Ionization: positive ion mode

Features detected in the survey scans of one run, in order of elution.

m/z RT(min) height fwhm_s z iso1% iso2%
207.072 3.21 3.1e1 3 - - -
113.061 3.21 2.5e1 3 - - -
442.030 3.21 2.1e1 3 - - -
599.175 3.23 3.6e1 3 - - -
166.094 3.24 1.6e1 2 - - -
155.004 3.25 2.9e1 4 - - -
130.967 3.26 2.3e1 7 - - -
102.094 3.26 2.2e1 36 - - -
342.220 3.26 1.9e1 3 - - -
448.210 3.27 1.1e1 4 - - -
100.510 3.28 1.1e1 5 - - -
130.972 3.29 3.1e1 9 - - -
420.155 3.29 2.5e1 5 - - -
756.196 3.30 1.8e1 4 - - -
169.049 3.31 1.3e1 3 - - -
111.987 3.31 9.2e0 5 - - -
110.022 3.33 1.3e1 15 - - -
205.100 3.33 1.1e1 4 - - -
727.215 3.34 2.5e1 4 - - -
389.233 3.34 1.9e1 4 - - -
581.161 3.37 2.0e1 4 - - -
163.100 3.37 1.8e1 3 - - -
552.592 3.39 2.1e1 3 - - -
551.921 3.40 3.9e1 3 - - -
568.114 3.40 3.1e1 3 - - -
259.119 3.41 3.5e1 7 - - -
341.139 3.41 2.4e1 4 - - -
155.007 3.42 2.2e1 7 - - -
147.046 3.42 2.9e1 4 - - -
186.966 3.42 2.2e1 5 - - -
185.992 3.42 1.3e1 4 - - -
130.970 3.44 3.0e1 13 - - -
303.150 3.44 1.9e1 4 - - -
581.173 3.44 1.3e1 4 - - -
112.012 3.44 1.1e1 4 - - -
788.239 3.45 4.5e1 3 - - -
694.097 3.45 2.7e1 3 - - -
374.246 3.49 2.6e1 3 - - -
375.234 3.49 1.9e1 2 - - -
112.960 3.49 1.1e1 3 - - -
612.172 3.50 6.2e1 3 - - -
155.003 3.50 2.3e1 4 - - -
158.006 3.50 1.8e1 8 - - -
186.961 3.51 1.9e1 10 - - -
185.984 3.52 1.3e1 8 - - -
116.073 3.53 9.1e0 6 - - -
158.965 3.54 6.0e1 35 - - -
127.077 3.54 3.4e1 2 - - -
457.122 3.55 6.0e1 4 - - -
163.102 3.55 3.8e1 3 - - -
117.093 3.55 3.6e1 2 - - -
114.976 3.55 1.0e1 8 - - -
295.133 3.57 3.7e1 3 - - -
437.189 3.57 3.5e1 4 - - -
114.079 3.59 1.1e1 7 - - -
615.172 3.59 1.0e1 4 - - -
634.069 3.59 4.5e1 3 - - -
1217.222 3.59 3.2e1 3 - - -
339.560 3.59 1.1e1 4 - - -
724.055 3.60 1.8e1 4 - - -
614.141 3.61 4.4e1 4 - - -
333.160 3.63 1.1e1 2 - - -
457.112 3.64 2.3e1 7 - - -
369.128 3.64 1.6e1 3 - - -
182.989 3.64 1.1e1 4 - - -
727.221 3.64 5.1e1 3 - - -
565.155 3.64 2.1e1 6 - - -
368.121 3.65 9.1e0 5 - - -
479.090 3.66 1.7e1 4 - - -
846.201 3.66 1.1e1 3 - - -
130.973 3.67 2.5e1 5 - - -
431.105 3.67 1.6e1 4 - - -
113.100 3.69 3.2e1 3 - - -
773.220 3.70 5.6e1 3 - - -
110.020 3.70 1.1e1 8 - - -
158.969 3.71 5.5e1 5 - - -
743.207 3.71 5.3e1 4 - - -
111.022 3.73 2.7e1 7 - - -
130.970 3.75 2.4e1 10 - - -
128.954 3.75 3.7e1 5 - - -
245.192 3.76 5.8e1 3 - - -
186.965 3.77 1.4e1 3 - - -
248.041 3.78 5.7e1 4 - - -
350.149 3.78 5.7e1 3 - - -
149.119 3.78 2.7e1 4 - - -
117.092 3.78 1.8e1 3 - - -
259.116 3.78 1.3e1 5 - - -
783.191 3.79 4.9e1 3 - - -
603.143 3.79 4.6e1 6 - - -
782.178 3.79 3.9e1 4 - - -
680.074 3.80 5.0e1 5 - - -
1164.330 3.81 2.0e1 5 - - -
1212.227 3.81 1.1e1 2 - - -
436.179 3.81 1.7e1 4 - - -
159.109 3.81 1.3e1 4 - - -
155.005 3.84 2.4e1 8 - - -
614.158 3.85 5.2e1 7 - - -
1217.234 3.85 3.1e1 4 - - -
1795.380 3.85 2.8e1 6 - - -
318.040 3.85 2.5e1 5 - - -
987.322 3.85 1.7e1 2 - - -
102.097 3.85 1.5e1 6 - - -
564.140 3.86 5.8e1 6 - - -
597.155 3.86 5.2e1 6 - - -
635.075 3.86 4.5e1 6 1 50 -
302.217 3.86 2.6e1 2 - - -
1193.274 3.86 1.6e1 3 - - -
605.129 3.86 1.1e1 5 - - -
207.143 3.86 2.6e1 3 - - -
596.146 3.86 1.6e1 4 - - -
620.126 3.86 1.0e1 3 - - -
587.149 3.87 3.7e1 3 - - -
1184.258 3.87 1.9e1 4 - - -
379.157 3.87 9.1e0 4 - - -
1203.232 3.87 9.1e0 2 - - -
1182.227 3.88 3.9e1 2 - - -
1199.243 3.88 3.2e1 5 - - -
591.623 3.88 2.8e1 3 - - -
724.101 3.90 4.4e1 3 - - -
215.077 3.90 2.2e1 3 - - -
442.129 3.91 1.5e1 5 - - -
627.167 3.92 5.6e1 4 - - -
612.544 3.92 5.3e1 4 - - -
649.130 3.92 3.3e1 2 - - -
1884.411 3.92 2.3e1 3 - - -
625.154 3.92 2.1e1 2 - - -
626.173 3.92 1.9e1 3 - - -
333.049 3.93 2.7e1 4 - - -
1000.141 3.94 2.3e1 3 1 70 -
155.000 3.95 2.3e1 4 - - -
640.280 3.96 5.6e1 4 - - -
130.970 3.96 2.8e1 9 - - -
102.093 3.98 1.9e1 17 - - -
726.018 3.99 3.8e1 3 - - -
128.956 3.99 2.6e1 9 - - -
158.966 4.00 4.5e1 6 - - -
435.983 4.00 4.5e1 5 - - -
765.376 4.01 1.9e1 3 - - -
114.974 4.01 9.6e0 6 - - -
434.005 4.02 1.3e1 4 - - -
130.967 4.03 2.3e1 6 - - -
155.074 4.03 1.5e1 3 - - -
127.080 4.03 3.6e1 3 - - -
954.145 4.04 2.0e1 3 - - -
158.002 4.04 1.0e1 5 - - -
569.181 4.06 4.4e1 3 - - -
436.022 4.08 4.4e1 3 - - -
479.051 4.08 2.2e1 4 - - -
112.018 4.08 9.2e0 12 - - -
613.175 4.09 4.1e1 5 - - -
130.971 4.09 2.6e1 3 - - -
128.954 4.09 1.9e1 3 - - -
158.009 4.09 1.2e1 5 - - -
842.128 4.10 2.1e1 4 - - -
114.076 4.10 9.4e0 8 - - -
592.272 4.11 2.2e1 5 - - -
169.057 4.12 2.3e1 3 - - -
186.966 4.12 1.7e1 5 - - -
1067.168 4.13 1.8e1 3 - - -
589.620 4.14 2.0e1 2 - - -
584.126 4.14 1.9e1 4 - - -
956.146 4.14 1.8e1 4 - - -
591.622 4.15 5.2e1 4 - - -
664.079 4.15 5.1e1 4 - - -
660.098 4.15 1.7e1 4 - - -
604.120 4.15 1.6e1 4 - - -
619.083 4.16 5.7e1 5 - - -
587.144 4.16 5.5e1 4 - - -
593.134 4.16 5.0e1 3 - - -
565.730 4.16 2.9e1 5 - - -
111.024 4.16 2.7e1 5 - - -
900.151 4.16 1.7e1 4 - - -
331.056 4.16 1.3e1 5 - - -
1154.305 4.16 1.2e1 3 - - -
948.401 4.17 1.2e1 4 - - -
331.165 4.19 1.2e1 3 - - -
185.991 4.19 9.4e0 5 - - -
115.966 4.19 9.1e0 8 - - -
612.182 4.22 2.9e1 6 - - -
635.239 4.22 2.0e1 4 - - -
102.092 4.22 1.8e1 10 - - -
110.019 4.23 1.2e1 8 - - -
337.060 4.24 2.9e1 3 - - -
128.956 4.24 2.4e1 17 - - -
450.129 4.25 1.7e1 5 - - -
625.162 4.25 1.8e1 3 - - -
449.111 4.26 5.8e1 4 - - -
1211.310 4.27 3.5e1 5 - - -
1839.415 4.27 2.3e1 3 - - -
946.671 4.27 1.6e1 4 - - -
558.266 4.27 1.0e1 4 - - -
1190.353 4.28 4.0e1 3 - - -
1785.505 4.29 3.3e1 2 - - -
346.240 4.29 2.6e1 2 - - -
1227.291 4.29 2.5e1 3 - - -
651.097 4.30 5.3e1 4 - - -
633.124 4.30 3.6e1 5 - - -
918.394 4.30 4.7e1 5 - - -
339.086 4.30 4.1e1 6 - - -
945.166 4.30 1.1e1 4 - - -
787.236 4.32 2.7e1 2 - - -
155.002 4.34 2.3e1 6 - - -
209.089 4.34 1.6e1 6 - - -
611.169 4.35 6.0e1 18 - - -
158.005 4.35 2.1e1 5 - - -
115.970 4.35 1.5e1 5 - - -
100.512 4.35 1.2e1 4 - - -
593.155 4.35 3.1e1 7 - - -
111.022 4.35 2.7e1 15 - - -
536.240 4.37 4.5e1 5 - - -
518.224 4.37 3.8e1 3 - - -
664.087 4.37 2.9e1 4 - - -
202.097 4.38 4.3e1 4 - - -
813.138 4.38 2.8e1 3 - - -
426.044 4.38 2.4e1 3 - - -
773.224 4.38 1.3e1 4 - - -
1515.404 4.39 3.8e1 2 - - -
147.049 4.39 2.8e1 3 - - -
771.209 4.40 4.5e1 4 - - -
1382.383 4.41 3.6e1 3 - - -
785.187 4.41 3.4e1 3 - - -
841.142 4.41 4.3e1 3 1 45 -
663.140 4.41 3.1e1 4 - - -
820.219 4.41 2.5e1 5 - - -
647.167 4.42 5.0e1 2 - - -
657.180 4.42 2.4e1 4 - - -
320.091 4.42 2.3e1 5 - - -
801.193 4.43 3.8e1 4 - - -
724.117 4.44 1.3e1 6 - - -
340.055 4.45 1.9e1 4 - - -
804.112 4.46 2.8e1 3 3 89 -
102.092 4.46 2.0e1 5 - - -
612.167 4.46 1.5e1 9 - - -
111.986 4.46 9.1e0 9 - - -
736.753 4.48 5.4e1 4 3 123 -
475.252 4.48 2.6e1 3 - - -
566.165 4.48 1.9e1 4 - - -
773.230 4.49 2.3e1 3 - - -
201.013 4.49 1.4e1 5 - - -
114.970 4.49 1.3e1 8 - - -
374.235 4.50 4.5e1 3 - - -
128.956 4.50 3.6e1 9 - - -
111.022 4.50 3.5e1 12 - - -
515.244 4.51 2.6e1 3 - - -
655.130 4.52 1.4e1 4 - - -
114.080 4.52 9.1e0 4 - - -
580.187 4.53 3.0e1 8 - - -
186.965 4.54 2.0e1 7 - - -
711.186 4.55 3.5e1 4 - - -
158.007 4.55 1.4e1 4 - - -
139.969 4.56 9.5e0 6 - - -
461.773 4.59 5.1e1 2 2 48 -
536.228 4.59 3.0e1 3 - - -
158.012 4.59 1.2e1 4 - - -
158.966 4.61 6.1e1 24 - - -
115.967 4.61 1.3e1 6 - - -
163.138 4.62 5.0e1 3 - - -
756.328 4.62 4.9e1 4 - - -
155.003 4.62 2.2e1 7 - - -
707.246 4.62 1.0e1 5 - - -
102.094 4.63 2.3e1 19 - - -
369.128 4.63 5.8e1 2 1 28 -
434.028 4.63 1.6e1 4 - - -
233.085 4.64 4.8e1 3 - - -
193.092 4.64 4.6e1 2 - - -
110.021 4.64 1.2e1 18 - - -
137.064 4.65 5.7e1 3 - - -
543.197 4.65 4.7e1 3 - - -
559.170 4.65 3.4e1 3 - - -
539.248 4.66 3.2e1 4 - - -
359.157 4.66 3.0e1 3 - - -
556.104 4.66 1.6e1 3 - - -
668.177 4.68 1.8e1 4 - - -
111.988 4.68 1.4e1 4 - - -
158.001 4.68 1.0e1 6 - - -
313.151 4.69 3.7e1 3 - - -
111.022 4.72 3.5e1 2 - - -
177.058 4.72 9.1e0 5 - - -
114.079 4.73 1.2e1 4 - - -
128.954 4.74 2.9e1 9 - - -
479.127 4.75 5.9e1 3 - - -
344.261 4.75 4.3e1 3 - - -
331.091 4.75 2.4e1 3 - - -
186.965 4.79 2.0e1 8 - - -
788.237 4.79 9.6e0 5 - - -
285.178 4.79 5.2e1 3 - - -
207.071 4.81 4.4e1 3 - - -
128.954 4.81 2.8e1 8 - - -
552.216 4.81 1.4e1 3 - - -
115.968 4.81 1.0e1 6 - - -
185.992 4.81 9.2e0 5 - - -
758.026 4.82 4.0e1 3 - - -
201.014 4.82 1.1e1 4 - - -
155.007 4.83 2.4e1 5 - - -
933.268 4.83 1.3e1 4 - - -
165.058 4.85 3.0e1 3 - - -
813.681 4.85 1.4e1 3 - - -
745.242 4.85 5.9e1 4 - - -
1624.386 4.85 3.5e1 2 - - -
854.154 4.85 3.5e1 5 - - -
856.129 4.85 2.3e1 4 - - -
833.215 4.85 2.2e1 4 - - -
624.286 4.86 5.8e1 9 - - -
795.132 4.86 4.9e1 4 1 49 -
1564.353 4.86 3.2e1 3 - - -
1594.367 4.87 5.9e1 3 1 88 71
798.172 4.88 6.0e1 4 1 57 -
793.194 4.88 5.7e1 3 - - -
797.684 4.88 5.3e1 4 - - -
413.075 4.88 4.5e1 4 - - -
783.190 4.88 3.0e1 4 - - -
433.110 4.88 1.6e1 4 - - -
413.067 4.89 5.9e1 6 - - -
785.207 4.89 3.1e1 5 - - -
649.091 4.89 3.1e1 4 - - -
578.162 4.89 2.0e1 3 - - -
625.188 4.90 4.4e1 7 - - -
110.022 4.90 1.0e1 8 - - -
569.202 4.91 1.5e1 3 - - -
706.310 4.92 1.2e1 5 - - -
851.268 4.93 2.7e1 3 - - -
186.962 4.93 2.5e1 5 - - -
100.510 4.93 1.0e1 5 - - -
596.292 4.94 4.8e1 4 - - -
321.069 4.94 2.8e1 3 - - -
185.992 4.94 1.2e1 7 - - -
111.985 4.94 1.2e1 6 - - -
127.044 4.94 9.1e0 3 - - -
596.178 4.95 3.0e1 3 - - -
225.084 4.95 2.7e1 4 - - -
128.957 4.97 3.3e1 9 - - -
495.141 4.97 3.1e1 4 - - -
115.966 4.98 1.8e1 5 - - -
201.015 4.99 1.5e1 9 - - -
166.089 4.99 1.0e1 3 - - -
803.232 5.00 1.9e1 4 - - -
285.177 5.01 2.4e1 3 - - -
673.187 5.01 1.7e1 4 - - -
182.982 5.01 1.5e1 4 - - -
510.241 5.02 3.6e1 2 - - -
819.731 5.02 1.4e1 3 - - -
159.971 5.02 9.6e0 5 - - -
638.187 5.03 3.8e1 3 - - -
102.013 5.03 1.1e1 4 - - -
493.141 5.04 3.9e1 4 - - -
701.180 5.04 3.6e1 2 - - -
111.986 5.04 1.0e1 7 - - -
657.178 5.05 1.5e1 3 - - -
186.964 5.07 2.3e1 5 - - -
579.180 5.08 6.1e1 4 - - -
143.960 5.08 1.2e1 5 - - -
111.020 5.09 3.8e1 6 - - -
110.022 5.09 1.7e1 4 - - -
537.262 5.09 1.3e1 5 - - -
756.219 5.10 1.6e1 4 - - -
553.262 5.12 1.6e1 4 - - -
744.236 5.12 5.8e1 4 - - -
351.079 5.12 5.5e1 3 - - -
838.762 5.12 1.9e1 4 - - -
100.509 5.12 1.2e1 6 - - -
596.179 5.13 2.2e1 4 - - -
551.188 5.13 1.6e1 2 - - -
788.217 5.15 3.0e1 5 - - -
133.104 5.15 3.0e1 4 - - -
130.970 5.16 3.7e1 20 - - -
112.962 5.16 1.4e1 8 - - -
793.210 5.17 1.5e1 4 - - -
115.965 5.17 1.1e1 6 - - -
639.208 5.18 6.2e1 4 - - -
158.006 5.18 1.7e1 8 - - -
114.977 5.18 1.2e1 3 - - -
128.957 5.18 3.9e1 12 - - -
607.169 5.18 3.8e1 4 - - -
110.019 5.19 1.4e1 8 - - -
185.984 5.20 1.5e1 3 - - -
391.195 5.22 9.1e0 4 - - -
550.249 5.23 3.4e1 8 - - -
123.048 5.23 2.6e1 4 - - -
744.260 5.23 9.1e0 3 - - -
105.035 5.24 3.8e1 3 - - -
401.162 5.24 3.0e1 7 - - -
155.008 5.24 2.6e1 5 - - -
862.217 5.25 3.0e1 3 - - -
201.013 5.25 1.5e1 6 - - -
114.081 5.25 9.1e0 6 - - -
150.047 5.27 3.3e1 2 - - -
185.985 5.27 1.1e1 4 - - -
525.128 5.29 4.2e1 4 - - -
636.043 5.29 1.6e1 3 - - -
1040.201 5.29 4.2e1 3 - - -
1007.274 5.29 1.8e1 4 - - -
182.984 5.29 1.7e1 4 - - -
100.509 5.30 1.2e1 6 - - -
955.265 5.31 6.0e1 3 - - -
861.185 5.31 1.7e1 3 - - -
708.107 5.31 1.1e1 5 - - -
831.185 5.32 1.4e1 3 - - -
128.953 5.33 3.2e1 4 - - -
211.102 5.33 2.4e1 5 - - -
416.276 5.34 5.5e1 3 - - -
